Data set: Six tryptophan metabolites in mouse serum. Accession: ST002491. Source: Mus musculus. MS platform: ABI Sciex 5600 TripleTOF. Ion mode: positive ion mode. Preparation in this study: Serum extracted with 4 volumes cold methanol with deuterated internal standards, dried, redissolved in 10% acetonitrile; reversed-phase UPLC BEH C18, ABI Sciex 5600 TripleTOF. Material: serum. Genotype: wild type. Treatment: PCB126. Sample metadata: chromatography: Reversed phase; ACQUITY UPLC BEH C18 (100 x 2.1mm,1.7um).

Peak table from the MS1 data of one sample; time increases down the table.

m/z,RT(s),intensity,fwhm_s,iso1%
269.137,461,1.2e3,12,-
237.111,461,9.8e2,7,-
167.107,461,3.8e2,10,-
185.115,463,1.8e3,10,-
277.103,463,1.1e3,14,-
271.087,463,1.1e3,12,-
197.117,463,6.4e2,10,-
101.059,463,5.2e2,12,-
928.056,463,2.8e2,26,-
396.266,463,2.8e2,78,-
599.438,463,2.7e2,26,-
435.258,466,3.7e2,14,-
542.392,466,3.6e2,17,-
445.242,466,2.2e2,62,-
605.391,468,4.1e2,24,-
737.445,468,2.7e2,14,-
548.354,468,2.6e2,14,-
410.281,468,2.5e2,24,-
495.316,468,2.3e2,36,-
183.064,468,1.8e2,12,-
621.422,468,1.8e2,26,-
293.858,468,1.6e2,21,-
139.111,471,6.6e2,17,-
293.137,471,2.2e2,17,-
982.486,475,1.8e3,12,-
792.979,475,9.3e2,10,-
210.110,475,7.2e2,10,-
955.568,475,1.3e2,14,-
195.099,478,1.2e3,10,-
397.183,478,7.7e2,17,-
351.018,478,4.4e2,14,-
503.283,478,1.8e2,14,-
964.848,478,1.8e2,14,-
154.966,478,1.4e2,59,-
245.114,480,1.1e3,12,-
454.304,480,7.3e2,12,-
179.106,480,5.2e2,17,-
84.959,480,4.1e2,74,-
145.930,480,3.8e2,78,-
130.159,480,3.8e2,12,-
221.116,480,3.6e2,14,-
479.285,480,3.3e2,19,-
208.944,480,3.0e2,74,-
195.912,480,2.8e2,36,-
330.196,480,2.8e2,38,-
279.095,480,2.7e2,14,-
345.187,480,2.7e2,24,-
281.137,480,2.7e2,45,-
241.885,480,2.5e2,36,-
468.320,480,2.3e2,26,-
115.075,480,1.7e2,24,-
53.845,480,1.6e2,24,-
108.080,480,1.5e2,19,-
382.281,480,1.5e2,17,-
811.818,480,1.4e2,14,-
255.064,482,1.1e3,7,-
163.075,482,1.0e3,12,-
311.146,482,5.7e2,14,-
223.131,482,2.3e2,26,-
249.181,482,1.2e2,21,-
475.290,485,9.5e2,12,-
188.128,485,3.9e2,19,-
251.126,485,1.7e2,31,-
415.199,485,1.4e2,17,-
130.966,487,1.6e3,178,-
55.010,487,2.6e2,19,-
329.158,490,6.1e2,150,-
214.114,490,2.2e2,26,-
299.184,490,2.0e2,43,-
547.581,490,1.7e2,29,-
184.986,490,1.4e2,36,-
186.221,492,1.4e3,10,-
161.095,492,8.8e2,7,-
82.997,492,4.1e2,181,-
315.140,492,3.9e2,43,-
448.293,492,3.6e2,17,-
295.153,492,3.3e2,10,-
313.905,492,3.1e2,64,-
182.962,492,3.1e2,261,-
503.322,492,3.1e2,26,-
71.929,492,3.0e2,181,-
327.143,492,2.7e2,19,-
663.430,492,2.7e2,31,-
137.095,492,2.4e2,21,-
239.126,492,2.3e2,12,-
116.071,492,1.8e2,38,-
69.012,492,1.8e2,36,-
145.954,492,1.5e2,24,-
149.023,492,1.5e2,50,-
84.994,492,1.4e2,24,-
223.094,494,2.5e2,24,-
432.268,494,2.0e2,29,-
236.168,497,8.5e2,12,-
269.099,499,5.8e2,17,-
227.128,499,2.7e2,36,-
393.297,499,1.7e2,26,-
283.117,499,1.6e2,24,-
125.095,499,1.2e2,17,-
122.964,501,8.2e2,202,-
267.121,501,8.0e2,14,-
233.079,501,7.9e2,10,-
195.099,501,7.6e2,10,-
484.352,501,6.6e2,10,-
641.450,501,4.1e2,26,-
605.390,501,3.2e2,21,-
239.089,501,3.1e2,26,-
405.247,501,3.0e2,19,-
962.585,501,2.7e2,19,-
468.320,501,2.4e2,26,-
235.131,501,2.3e2,21,-
231.158,501,2.1e2,12,-
285.279,501,2.0e2,62,-
275.890,501,1.9e2,52,-
153.053,501,1.7e2,50,-
371.316,501,1.2e2,24,-
80.049,501,1.2e2,24,-
197.116,504,6.0e2,10,-
429.248,504,5.9e2,12,-
237.111,504,5.3e2,12,-
126.965,504,4.7e2,64,-
481.343,504,3.6e2,12,-
369.195,504,3.4e2,14,-
258.141,504,3.1e2,67,-
241.140,504,3.0e2,12,-
171.101,504,2.8e2,14,-
275.164,504,2.2e2,19,-
294.195,504,2.2e2,21,-
289.201,504,2.1e2,21,-
611.399,504,1.9e2,31,-
138.977,504,1.8e2,24,-
61.007,504,1.7e2,64,-
423.260,504,1.3e2,17,-
202.217,506,1.1e3,7,-
283.152,506,8.3e2,12,-
151.075,506,2.7e2,17,-
261.131,506,1.5e2,26,-
210.934,506,1.3e2,24,-
112.956,509,1.3e3,192,-
373.186,511,3.5e2,21,-
293.857,511,2.1e2,29,-
437.274,511,1.8e2,14,-
379.234,511,1.6e2,14,-
179.107,511,1.3e2,12,-
85.941,511,1.3e2,33,-
303.884,511,1.0e2,14,-
447.293,513,8.4e2,162,-
249.109,513,7.4e2,10,-
820.870,513,5.6e2,36,-
621.426,513,4.4e2,17,-
381.189,513,3.4e2,21,-
143.959,513,3.3e2,176,-
236.939,513,2.6e2,131,-
108.962,513,2.2e2,12,-
84.995,513,1.7e2,17,-
245.102,513,1.3e2,14,-
69.993,513,1.2e2,17,-
449.272,516,2.4e2,26,-
330.199,516,2.3e2,12,-
410.279,516,1.7e2,26,-
286.136,516,1.4e2,31,-
272.156,516,1.3e2,12,-
239.127,516,1.3e2,14,-
490.307,516,1.3e2,12,-
157.123,518,9.9e2,7,-
197.115,518,6.6e2,14,-
126.961,518,2.5e2,33,-
412.292,518,2.0e2,14,-
359.173,518,1.3e2,14,-
403.230,523,2.9e2,36,-
368.271,523,2.4e2,36,-
292.212,525,1.1e3,7,-
546.213,525,9.3e2,14,-
211.134,525,6.0e2,19,-
272.151,525,5.6e2,12,-
267.123,525,4.4e2,10,-
495.315,525,4.1e2,24,-
402.218,525,3.3e2,17,-
503.320,525,3.2e2,24,-
193.121,525,3.0e2,21,-
575.339,525,2.2e2,69,-
115.075,525,1.8e2,36,-
331.210,528,1.7e3,102,27
285.103,528,1.3e3,12,-
302.072,528,1.2e3,19,-
247.093,528,1.1e3,17,-
121.101,528,1.1e3,10,-
303.074,528,9.5e2,17,-
426.312,528,4.9e2,33,-
599.436,528,3.7e2,88,-
305.070,528,3.4e2,14,-
178.071,528,3.1e2,14,-
442.340,528,2.7e2,21,-
482.332,528,2.6e2,29,-
153.090,528,2.3e2,12,-
586.420,528,1.9e2,24,-
101.059,528,1.8e2,105,-
493.298,528,1.8e2,12,-
283.152,530,1.0e3,7,-
505.334,530,7.7e2,26,-
821.367,530,6.7e2,21,-
125.096,530,6.6e2,19,-
583.408,530,5.4e2,29,-
327.178,530,5.3e2,57,-
271.117,530,4.9e2,62,-
500.383,530,4.2e2,14,-
448.296,530,4.1e2,14,-
387.200,530,4.0e2,69,-
315.136,530,3.6e2,17,-
526.364,530,3.4e2,43,-
374.223,530,3.3e2,43,-
345.189,530,3.0e2,38,-
81.937,530,2.7e2,325,-
56.012,530,2.3e2,252,-
382.246,530,1.8e2,26,-
131.967,530,1.8e2,12,-
69.011,530,1.6e2,59,-
184.115,532,6.5e2,10,-
628.432,532,3.4e2,31,-
395.262,532,3.3e2,17,-
285.168,532,3.1e2,17,-
142.964,532,2.6e2,228,-
382.279,532,2.4e2,57,-
289.202,532,2.2e2,31,-
171.993,532,1.8e2,81,-
330.197,535,3.9e2,17,-
569.389,537,7.1e2,26,-
467.321,537,6.6e2,21,-
388.238,537,4.2e2,21,-
418.249,537,3.2e2,21,-
432.269,537,3.0e2,21,-
255.059,537,2.7e2,116,-
347.245,537,2.6e2,12,-
279.158,537,2.2e2,31,-
669.439,537,2.2e2,10,-
145.954,537,2.0e2,21,-
85.940,537,1.4e2,33,-
79.021,537,1.4e2,33,-
600.435,539,5.8e2,29,-
337.222,539,4.8e2,24,-
253.142,539,4.6e2,19,-
542.394,539,3.8e2,62,-
214.114,539,3.1e2,12,-
302.164,539,3.0e2,19,-
114.970,539,2.9e2,81,-
285.279,539,2.9e2,43,-
314.166,539,2.3e2,29,-
366.248,539,1.9e2,19,-
239.125,539,1.5e2,14,-
295.152,544,1.7e3,10,-
459.258,544,1.1e3,10,-
155.107,544,2.4e2,31,-
440.288,544,8.1e1,12,-
790.432,547,1.3e3,7,-
96.961,547,6.6e2,211,-
316.183,547,5.8e2,12,-
209.115,547,5.7e2,10,-
221.116,547,3.4e2,45,-
279.178,547,2.9e2,19,-
309.169,547,2.8e2,19,-
99.969,547,2.8e2,7,-
393.301,547,2.8e2,24,-
257.099,547,2.3e2,33,-
293.857,547,2.3e2,17,-
685.471,547,2.0e2,17,-
649.413,547,2.0e2,24,-
191.105,547,1.8e2,17,-
154.967,547,1.6e2,14,-
102.091,547,1.5e2,24,-
155.068,547,1.3e2,12,-
355.136,549,1.4e3,12,-
333.154,549,5.9e2,14,-
251.162,549,4.0e2,12,-
315.143,549,3.8e2,29,-
498.289,551,1.2e3,24,-
462.266,551,9.5e2,19,40
569.210,551,7.0e2,12,-
533.329,551,6.2e2,29,-
554.247,551,5.8e2,17,-
306.129,554,2.1e2,14,-
367.209,554,1.8e2,17,-
641.189,556,4.4e2,12,-
643.184,556,4.1e2,12,-
293.136,556,3.2e2,33,-
297.168,556,2.9e2,31,-
445.241,556,2.5e2,67,-
417.165,556,2.3e2,19,-
201.073,556,8.5e1,14,-
475.285,558,7.9e2,14,-
327.177,558,5.6e2,10,-
117.934,558,5.2e2,97,-
131.929,558,4.2e2,38,-
641.447,558,4.1e2,12,31
476.289,558,4.1e2,10,-
392.288,558,3.8e2,59,-
437.276,558,3.5e2,26,-
182.962,558,3.5e2,100,-
98.961,558,3.1e2,93,-
115.963,558,3.0e2,24,-
183.062,558,3.0e2,12,-
125.986,558,2.9e2,143,-
133.928,558,2.8e2,67,-
432.264,558,2.5e2,19,-
473.273,558,2.5e2,24,-
584.409,558,2.5e2,12,-
61.007,558,2.3e2,71,-
239.161,558,2.2e2,21,-
144.981,558,1.9e2,10,-
313.904,558,1.8e2,33,-
125.095,558,1.3e2,12,-
614.411,558,1.3e2,14,-
244.125,558,1.2e2,21,-
156.966,561,4.7e2,12,-
186.956,561,4.5e2,166,-
385.220,561,4.3e2,14,-
139.113,561,3.1e2,12,-
67.022,561,3.0e2,176,-
358.198,561,2.9e2,31,-
446.282,561,2.6e2,17,-
261.130,561,2.5e2,14,-
369.194,561,2.4e2,24,-
299.184,561,2.4e2,24,-
558.421,561,2.2e2,21,-
344.175,561,2.1e2,36,-
581.352,561,1.8e2,12,-
275.888,561,1.8e2,43,-
69.993,561,1.7e2,86,-
281.137,568,4.6e2,12,-
277.142,568,3.8e2,12,-
237.110,568,2.2e2,14,-
303.885,568,1.9e2,69,-
237.147,568,1.8e2,48,-
158.154,568,1.4e2,24,-
281.172,570,1.5e3,10,-
271.152,570,1.3e3,90,24
683.278,570,1.1e3,10,-
874.986,570,9.9e2,14,-
387.236,570,8.9e2,52,-
777.874,570,8.8e2,10,94
875.106,570,8.6e2,10,-
875.235,570,8.4e2,12,-
700.287,570,8.0e2,12,-
874.855,570,7.8e2,10,-
777.761,570,7.4e2,12,135
351.238,570,6.5e2,114,-
777.652,570,6.1e2,10,156
528.375,570,5.0e2,21,-
387.201,570,4.1e2,26,-
563.378,570,4.1e2,38,-
874.734,570,3.6e2,12,-
396.263,570,3.5e2,67,-
412.290,570,3.4e2,59,-
195.100,570,2.9e2,24,-
253.181,570,2.7e2,26,-
258.888,570,2.6e2,26,-
432.271,570,2.4e2,33,-
241.142,570,2.2e2,43,-
53.844,570,1.7e2,71,-
655.428,570,1.6e2,19,-
241.886,570,1.6e2,36,-
140.995,570,1.5e2,31,-
975.679,573,1.7e3,12,-
976.256,573,1.7e3,10,-
758.975,573,1.5e3,10,163
759.530,573,1.5e3,12,-
854.473,573,1.5e3,10,-
975.537,573,1.4e3,10,51
854.598,573,1.3e3,10,-
976.397,573,1.0e3,12,-
683.580,573,8.8e2,10,-
683.478,573,8.6e2,12,-
503.290,573,6.4e2,12,-
621.434,573,6.4e2,7,-
683.176,573,5.8e2,7,78
874.611,573,4.9e2,12,-
448.295,573,4.7e2,10,-
415.231,573,4.2e2,38,-
310.230,573,3.8e2,24,-
470.333,573,3.7e2,29,-
495.317,573,3.7e2,21,-
307.085,573,3.6e2,24,-
700.490,573,3.3e2,10,-
338.219,573,3.2e2,48,-
289.201,573,2.8e2,36,-
172.977,573,2.8e2,67,-
371.103,573,2.7e2,69,-
305.159,573,2.1e2,19,-
299.112,573,2.1e2,21,-
506.338,573,2.1e2,38,-
294.198,573,2.0e2,33,-
405.285,573,1.4e2,26,-
221.152,573,1.4e2,31,-
683.378,575,8.0e2,12,-
496.274,577,7.7e2,14,38
209.117,580,1.1e3,10,-
369.191,580,4.9e2,12,-
611.402,580,2.2e2,12,-
249.110,580,1.6e2,48,-
548.349,580,1.5e2,10,-
257.101,580,1.3e2,36,-
259.117,580,1.3e2,21,-
